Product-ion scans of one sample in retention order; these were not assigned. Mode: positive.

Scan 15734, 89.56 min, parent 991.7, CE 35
Product m/z          RelativeIntensity
-----------------------------------------
496.3                1000
497.4                959
479.4                295
478.4                279
498.5                242
600.4                130
510.4                86
511.3                76
599.3                65
480.5                59
933.7                32
420.1                30
974.5                29
601.4                23

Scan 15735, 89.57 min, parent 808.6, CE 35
Product m/z          RelativeIntensity
-----------------------------------------
496.4                1000
419.4                114
313.4                95
790.6                24

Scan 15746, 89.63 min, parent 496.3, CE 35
Product m/z          RelativeIntensity
-----------------------------------------
478.4                1000
184.0                350

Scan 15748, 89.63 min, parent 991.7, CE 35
Product m/z          RelativeIntensity
-----------------------------------------
497.4                1000
496.3                920
479.4                359
478.4                302
498.4                121
600.4                113
511.4                77
510.4                76
599.3                58
480.6                38
933.5                25

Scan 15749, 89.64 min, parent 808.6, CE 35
Product m/z          RelativeIntensity
-----------------------------------------
496.4                1000
419.4                147
313.3                75
478.3                31
437.4                26

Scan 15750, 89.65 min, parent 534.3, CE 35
Product m/z          RelativeIntensity
-----------------------------------------
475.3                1000
516.5                219
515.6                131
184.1                63
483.0                45
473.1                38
489.6                38
415.3                37
490.5                28
407.5                23

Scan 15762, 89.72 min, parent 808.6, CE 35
Product m/z          RelativeIntensity
-----------------------------------------
496.4                1000
419.4                161
313.4                61
437.2                29

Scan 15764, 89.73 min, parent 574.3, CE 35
Product m/z          RelativeIntensity
-----------------------------------------
262.0                1000
556.4                236
184.9                102
182.0                75
244.0                61
555.6                52
313.4                34
478.4                27

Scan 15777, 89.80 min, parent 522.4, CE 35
Product m/z          RelativeIntensity
-----------------------------------------
184.0                1000
504.5                688
478.4                21

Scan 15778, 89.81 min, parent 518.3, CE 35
Product m/z          RelativeIntensity
-----------------------------------------
459.4                1000
500.4                24

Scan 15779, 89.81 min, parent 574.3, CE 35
Product m/z          RelativeIntensity
-----------------------------------------
262.0                1000
556.3                226
184.9                99
182.1                88
244.1                59
203.0                45
313.3                33
555.6                32
478.6                22

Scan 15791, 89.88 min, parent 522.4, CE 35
Product m/z          RelativeIntensity
-----------------------------------------
184.0                1000
504.4                576

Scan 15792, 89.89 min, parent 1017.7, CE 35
Product m/z          RelativeIntensity
-----------------------------------------
496.5                1000
522.3                573
504.4                359
478.4                331
510.5                108
625.4                99
536.3                44
679.3                40
999.7                21
991.1                21

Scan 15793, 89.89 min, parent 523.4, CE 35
Product m/z          RelativeIntensity
-----------------------------------------
184.0                1000
505.5                514
504.4                272
185.0                153
478.3                99
514.4                44

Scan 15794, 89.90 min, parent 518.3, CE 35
Product m/z          RelativeIntensity
-----------------------------------------
459.3                1000
500.4                25
499.5                23

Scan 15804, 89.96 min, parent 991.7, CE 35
Product m/z          RelativeIntensity
-----------------------------------------
496.4                1000
478.4                322
599.3                71
510.4                58
932.5                30

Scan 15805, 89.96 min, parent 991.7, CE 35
Product m/z          RelativeIntensity
-----------------------------------------
496.3                1000
478.4                372
497.4                167
599.3                99
510.4                75
479.5                63

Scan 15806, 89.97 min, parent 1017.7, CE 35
Product m/z          RelativeIntensity
-----------------------------------------
496.4                1000
522.4                651
478.4                373
504.4                222
625.4                119
510.4                114
679.3                56
536.4                48
443.5                23

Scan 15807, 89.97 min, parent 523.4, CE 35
Product m/z          RelativeIntensity
-----------------------------------------
184.0                1000
505.4                652
185.1                218
504.4                200
478.5                55

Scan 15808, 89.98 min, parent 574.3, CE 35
Product m/z          RelativeIntensity
-----------------------------------------
262.0                1000
556.6                188
556.0                110
185.0                94
182.0                88
244.1                60
478.3                30
313.3                27
203.0                21

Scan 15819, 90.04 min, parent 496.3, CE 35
Product m/z          RelativeIntensity
-----------------------------------------
478.4                1000
184.1                345

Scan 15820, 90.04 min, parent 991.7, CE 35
Product m/z          RelativeIntensity
-----------------------------------------
496.4                1000
478.4                428
599.3                88
510.4                88
932.6                20

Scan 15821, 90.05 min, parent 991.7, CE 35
Product m/z          RelativeIntensity
-----------------------------------------
496.4                1000
478.4                390
497.3                181
599.3                107
510.4                76
479.5                47
932.6                21

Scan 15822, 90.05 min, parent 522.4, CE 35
Product m/z          RelativeIntensity
-----------------------------------------
184.0                1000
505.5                536
504.5                214
185.0                184
478.5                27

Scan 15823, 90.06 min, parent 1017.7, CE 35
Product m/z          RelativeIntensity
-----------------------------------------
496.4                1000
522.3                828
478.5                590
504.5                355
625.3                142
510.4                118
679.4                92
536.3                85
958.6                40

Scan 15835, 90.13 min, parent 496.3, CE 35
Product m/z          RelativeIntensity
-----------------------------------------
478.4                1000
184.0                308

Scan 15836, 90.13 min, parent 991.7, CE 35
Product m/z          RelativeIntensity
-----------------------------------------
496.4                1000
478.4                343
599.3                91
510.5                70
932.6                29

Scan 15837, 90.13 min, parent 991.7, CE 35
Product m/z          RelativeIntensity
-----------------------------------------
496.4                1000
478.4                377
497.4                171
599.3                92
479.5                61
510.5                55

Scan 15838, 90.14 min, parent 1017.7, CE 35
Product m/z          RelativeIntensity
-----------------------------------------
496.4                1000
522.3                646
478.3                417
504.4                211
497.4                160
523.3                122
625.2                96
510.4                96
479.4                74
679.4                63
505.4                43
958.7                31
536.3                30
680.5                23
626.5                23
511.5                22

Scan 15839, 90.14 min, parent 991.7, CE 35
Product m/z          RelativeIntensity
-----------------------------------------
497.4                1000
496.3                759
479.4                338
498.5                257
478.4                255
600.3                104
480.5                72
510.5                53
511.4                49
933.4                33
599.2                28

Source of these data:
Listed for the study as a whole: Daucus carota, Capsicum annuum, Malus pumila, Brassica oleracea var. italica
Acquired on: LTQ-FT (Thermo Fisher Scientific)
This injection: organism: Citrus unshiu; isolate: KDRI2022_SE62_KP010; tissue: peeled fruit
Project: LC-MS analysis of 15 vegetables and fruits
